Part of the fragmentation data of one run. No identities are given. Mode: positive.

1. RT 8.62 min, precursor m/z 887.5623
s [40-100%] | 184.073, 341.304, 627.529
m [10-40%] | 185.079, 283.020, 342.302, 628.541, 629.543
w [0-10%] | 203.179, 625.496, 630.544, 631.558, 701.547, 887.566

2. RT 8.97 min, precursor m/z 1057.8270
s [40-100%] | 725.557, 726.559
m [10-40%] | 666.489, 727.560
w [0-10%] | 497.359, 543.501, 612.556, 667.480, 726.630, 741.583, 766.554, 766.605, 768.606, 793.593

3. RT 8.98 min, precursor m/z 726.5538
s [40-100%] | 339.287, 542.488, 666.482
m [10-40%] | 146.984, 184.074, 337.273, 543.492, 544.494, 667.485, 726.554
w [0-10%] | 86.102, 340.292, 363.289, 668.486

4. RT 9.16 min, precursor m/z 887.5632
s [40-100%] | 184.073, 627.536
m [10-40%] | 185.079, 341.300, 628.534, 629.553, 770.603
w [0-10%] | 146.982, 153.154, 203.184, 269.222, 270.232, 343.265, 768.609

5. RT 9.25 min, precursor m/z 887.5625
s [40-100%] | 184.074, 627.529
m [10-40%] | 267.267, 283.021, 341.301, 628.529, 629.550, 630.560, 884.739, 885.739
w [0-10%] | 97.066, 549.490, 772.640, 884.607

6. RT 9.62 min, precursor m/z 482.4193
s [40-100%] | 324.271, 482.420
m [10-40%] | 85.033, 137.138, 144.104, 172.080, 266.288, 290.284, 325.274, 380.352
w [0-10%] | 86.103, 97.013, 116.056, 339.287

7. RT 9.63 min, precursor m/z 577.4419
s [40-100%] | 577.439
m [10-40%] | 402.408, 467.412
w [0-10%] | 121.030, 137.139, 155.141, 183.181, 189.139, 301.223, 355.278, 403.432, 420.418, 421.412, 468.740

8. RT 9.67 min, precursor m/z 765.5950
s [40-100%] | 184.075
m [10-40%] | 185.078, 761.587, 762.593, 763.595
w [0-10%] | 186.080

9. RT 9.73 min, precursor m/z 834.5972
s [40-100%] | 184.074
m [10-40%] | 236.239, 264.270, 492.477
w [0-10%] | 146.984, 185.077, 265.270, 282.278, 474.464, 493.480, 816.574, 834.602

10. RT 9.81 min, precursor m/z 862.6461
s [40-100%] | 184.076
m [10-40%] | 185.080, 262.252, 518.490
w [0-10%] | 121.103, 185.106, 345.155, 500.482, 519.501, 605.541, 806.610, 819.621, 860.598, 862.655

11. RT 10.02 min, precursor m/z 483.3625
s [40-100%] | 326.286
m [10-40%] | 140.109, 268.299, 327.293, 380.349, 382.367
w [0-10%] | 87.031, 104.023, 172.079, 297.264, 309.263, 310.258, 336.369, 439.375

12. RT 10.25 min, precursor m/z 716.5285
s [40-100%] | 184.074
m [10-40%] | 575.502, 577.518
w [0-10%] | 337.272, 576.501, 578.519

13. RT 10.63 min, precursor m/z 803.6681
s [40-100%] | 184.074
m [10-40%] | 623.494, 747.493
w [0-10%] | 146.984, 185.079, 361.280, 601.515, 624.497, 625.517, 748.499, 749.517, 800.647, 803.680

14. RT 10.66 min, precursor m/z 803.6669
s [40-100%] | 184.074
m [10-40%] | 185.079, 623.498, 747.489
w [0-10%] | 146.984, 361.274, 625.512, 748.496, 800.643

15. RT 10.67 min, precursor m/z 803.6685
s [40-100%] | 184.074
m [10-40%] | 146.984, 623.500, 747.487
w [0-10%] | 185.077, 361.269, 601.513, 624.501, 625.518, 748.494, 749.508, 800.650

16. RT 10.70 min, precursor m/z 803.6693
s [40-100%] | 184.074
m [10-40%] | 146.983, 623.499, 747.496
w [0-10%] | 185.077, 361.269, 601.516, 624.497, 748.493, 800.651, 803.666

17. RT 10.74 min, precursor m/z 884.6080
s [40-100%] | 184.074, 884.605
w [0-10%] | 185.078, 189.091, 255.152, 307.994, 462.187, 500.375, 568.280, 627.539, 685.456

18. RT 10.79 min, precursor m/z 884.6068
s [40-100%] | 184.072, 884.608
w [0-10%] | 305.223, 365.124, 571.339, 760.559

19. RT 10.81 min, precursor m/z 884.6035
s [40-100%] | 884.603
m [10-40%] | 184.075
w [0-10%] | 185.084, 273.050, 303.694, 496.340, 601.603, 656.644, 802.052

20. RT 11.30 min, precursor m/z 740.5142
s [40-100%] | 184.076
m [10-40%] | 601.520, 602.525, 603.535, 683.487
w [0-10%] | 86.102, 120.986, 135.121, 185.081, 362.263, 399.196, 441.229, 537.522, 576.500

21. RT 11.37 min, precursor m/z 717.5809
s [40-100%] | 184.075
m [10-40%] | 185.079, 575.503, 577.518
w [0-10%] | 125.003, 184.116, 186.074, 245.233, 331.230, 339.281, 365.193, 576.515, 578.527, 655.465

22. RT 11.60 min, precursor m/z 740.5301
s [40-100%] | 184.073
m [10-40%] | 185.076, 603.532
w [0-10%] | 87.050, 164.008, 275.043, 333.294, 558.477, 577.519, 601.516, 679.483, 683.487, 736.592, 737.556

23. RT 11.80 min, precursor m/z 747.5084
s [40-100%] | 361.271
m [10-40%] | 184.074, 387.290, 390.276, 603.537, 605.547, 609.519, 703.473, 747.512
w [0-10%] | 164.007, 362.277, 604.535, 606.546, 610.523

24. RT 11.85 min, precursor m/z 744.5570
s [40-100%] | 184.075
m [10-40%] | 164.012, 601.518, 603.536, 604.534, 605.489, 605.547, 703.468
w [0-10%] | 135.118, 185.079, 265.250, 602.523, 606.560, 704.470

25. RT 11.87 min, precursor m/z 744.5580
s [40-100%] | 184.074
m [10-40%] | 164.007, 603.530, 604.535, 605.541, 703.466
w [0-10%] | 185.079, 279.264, 361.277, 463.222, 601.521, 605.490, 623.500, 704.474

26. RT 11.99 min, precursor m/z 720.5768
s [40-100%] | 184.075
m [10-40%] | 185.075, 279.270, 361.273
w [0-10%] | 111.123, 119.087, 121.106, 149.132, 184.108, 266.277, 269.226, 364.258, 438.298, 681.482

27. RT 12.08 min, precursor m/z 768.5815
s [40-100%] | 184.075
m [10-40%] | 629.546, 768.588
w [0-10%] | 86.099, 146.985, 164.009, 627.544, 709.510, 729.485, 766.548

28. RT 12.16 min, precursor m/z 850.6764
s [40-100%] | 184.075
m [10-40%] | 146.983, 848.652
w [0-10%] | 86.105, 165.004, 266.171, 445.446, 502.321, 643.594, 644.623, 669.486, 783.572, 789.580, 809.018

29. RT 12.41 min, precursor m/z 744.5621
s [40-100%] | 184.076
m [10-40%] | 603.534
w [0-10%] | 120.971, 164.009, 185.078, 463.221, 601.516, 604.543, 605.488, 605.548, 683.499, 703.465, 742.542

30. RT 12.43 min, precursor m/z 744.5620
s [40-100%] | 184.075
m [10-40%] | 603.534, 703.465
w [0-10%] | 120.968, 164.007, 185.077, 601.523, 604.531, 605.487, 605.549, 683.494, 704.471

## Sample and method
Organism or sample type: Homo sapiens
Instrument: maXis
Extract: ethyl acetate and methanol
Clinical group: cystic fibrosis
Method: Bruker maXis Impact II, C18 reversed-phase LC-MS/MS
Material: sputum
Study: Longitudinal CF Sputum Samples
